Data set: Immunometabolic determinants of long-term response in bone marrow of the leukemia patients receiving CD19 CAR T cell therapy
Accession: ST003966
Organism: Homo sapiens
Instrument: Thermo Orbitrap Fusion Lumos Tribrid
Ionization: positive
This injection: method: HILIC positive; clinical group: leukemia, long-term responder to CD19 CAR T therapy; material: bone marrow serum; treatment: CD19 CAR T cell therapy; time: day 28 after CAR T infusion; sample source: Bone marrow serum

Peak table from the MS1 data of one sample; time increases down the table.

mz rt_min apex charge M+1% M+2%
125.0709 3.42 1.6e6 - - -
97.0760 3.42 7.7e5 - - -
248.2221 3.42 6.7e5 - - -
490.2800 3.42 5.7e5 - - -
122.0712 3.42 4.0e5 - - -
106.0862 3.42 2.9e5 - - -
718.5372 3.42 2.0e5 - - -
438.3789 3.43 3.1e5 - - -
299.1391 3.43 1.8e5 - - -
360.2381 3.43 1.6e5 - - -
178.2905 3.44 8.9e5 - - -
264.1728 3.44 2.5e5 - - -
247.0883 3.44 1.7e5 - - -
338.3419 3.45 2.2e5 - - -
250.0253 3.46 2.9e5 - - -
140.0818 3.46 2.6e5 - - -
292.1183 3.46 2.3e5 - - -
148.0604 3.47 3.2e5 - - -
234.1490 3.47 2.4e5 - - -
214.9875 3.47 1.9e5 - - -
86.0600 3.48 1.1e6 - - -
194.1176 3.48 9.0e5 - - -
703.5742 3.48 8.6e5 1 55 -
704.5222 3.48 4.8e5 1 52 -
764.5224 3.48 3.1e5 - - -
272.1502 3.48 2.6e5 - - -
212.1645 3.48 2.5e5 - - -
575.2556 3.48 2.3e5 - - -
508.3759 3.48 2.2e5 - - -
397.9631 3.48 2.1e5 - - -
123.1168 3.48 1.6e5 - - -
139.1229 3.49 8.4e5 - - -
707.5410 3.49 2.8e5 - - -
322.2953 3.49 2.4e5 - - -
173.1325 3.49 2.0e5 - - -
506.2746 3.49 1.9e5 - - -
550.6287 3.49 1.7e5 - - -
123.0553 3.49 1.6e5 - - -
207.1239 3.50 2.1e5 - - -
740.5223 3.51 4.3e5 1 53 -
118.0651 3.52 4.5e5 - - -
702.5623 3.52 2.6e5 - - -
97.0760 3.53 8.5e5 - - -
706.5375 3.53 6.0e5 - - -
211.9931 3.53 2.6e5 - - -
464.2828 3.53 2.9e5 - - -
109.1011 3.53 2.5e5 - - -
268.9985 3.53 2.0e5 - - -
664.4573 3.54 2.5e5 - - -
355.2631 3.55 6.8e5 - - -
253.1046 3.55 5.4e5 - - -
177.1386 3.55 3.4e5 - - -
537.1915 3.55 1.9e5 - - -
150.0994 3.55 1.9e5 - - -
227.1835 3.55 1.9e5 - - -
294.2064 3.55 1.9e5 - - -
229.1992 3.55 1.8e5 - - -
548.3694 3.55 1.7e5 - - -
151.0614 3.56 1.4e6 1 7 -
114.0913 3.56 1.0e6 - - -
280.1366 3.56 5.9e5 - - -
171.1492 3.56 5.5e5 - - -
264.1429 3.56 4.5e5 - - -
148.0968 3.56 4.2e5 - - -
280.1544 3.56 3.8e5 - - -
121.0647 3.56 3.7e5 - - -
350.1576 3.56 3.7e5 - - -
336.3263 3.56 2.7e5 - - -
568.3394 3.56 2.5e5 - - -
152.0706 3.56 2.4e5 - - -
87.0440 3.56 2.3e5 - - -
286.0979 3.56 2.2e5 - - -
103.1310 3.56 2.2e5 - - -
81.0699 3.56 1.8e5 - - -
114.0661 3.57 1.5e6 - - -
162.0549 3.57 2.7e5 - - -
97.0648 3.57 2.6e5 - - -
283.0788 3.57 1.8e5 - - -
283.1039 3.58 4.0e5 - - -
198.1852 3.58 2.4e5 - - -
300.1344 3.58 2.0e5 - - -
469.3116 3.58 1.7e5 - - -
139.0502 3.59 3.3e5 - - -
74.0059 3.59 2.3e5 - - -
208.9987 3.59 1.8e5 - - -
403.1363 3.59 1.8e5 - - -
125.0709 3.60 1.5e6 - - -
144.9821 3.60 1.4e6 - - -
104.1069 3.60 7.4e5 - - -
104.9922 3.60 5.3e5 - - -
268.9984 3.60 3.4e5 - - -
271.0144 3.60 2.7e5 - - -
178.1227 3.60 2.0e5 - - -
301.0896 3.60 1.8e5 - - -
86.0600 3.61 1.2e6 - - -
295.1373 3.61 2.5e5 - - -
356.2665 3.61 2.0e5 - - -
310.2014 3.61 1.8e5 - - -
192.1747 3.61 1.8e5 - - -
130.0651 3.61 1.6e5 - - -
